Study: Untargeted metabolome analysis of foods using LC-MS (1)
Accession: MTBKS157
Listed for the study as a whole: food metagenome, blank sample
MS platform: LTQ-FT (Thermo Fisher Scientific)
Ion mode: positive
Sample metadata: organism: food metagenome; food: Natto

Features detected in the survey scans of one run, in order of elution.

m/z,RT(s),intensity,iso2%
830.390,2052,1.2e6,8
554.282,2054,1.2e6,-
681.273,2055,1.5e6,-
1007.518,2055,8.2e5,16
730.363,2056,1.1e6,-
664.367,2056,1.0e6,-
671.371,2058,1.0e7,4
708.333,2059,1.5e6,-
599.340,2063,3.6e6,5
391.197,2065,3.4e6,-
560.329,2065,1.2e6,-
716.346,2066,2.4e6,6
1147.551,2066,1.1e6,22
574.278,2066,9.8e5,-
429.271,2066,9.7e5,-
1020.466,2067,2.5e6,13
553.627,2072,1.9e6,-
334.176,2072,1.8e6,-
589.302,2073,1.3e6,12
557.329,2074,4.3e6,-
553.335,2076,3.1e6,3
506.261,2076,1.6e6,-
549.267,2078,5.4e6,-
830.390,2079,1.2e6,9
681.273,2079,1.2e6,-
457.759,2081,1.4e6,-
708.333,2081,9.8e5,-
664.367,2082,3.5e6,5
359.229,2082,8.8e5,-
387.260,2084,2.3e6,-
879.459,2085,1.6e6,-
403.255,2089,1.2e6,-
404.703,2089,1.1e6,-
575.304,2090,9.9e5,-
487.288,2092,9.4e5,-
716.346,2093,2.7e6,6
445.266,2093,2.0e6,-
701.326,2093,9.6e5,-
557.329,2094,9.9e6,-
509.261,2094,3.5e6,-
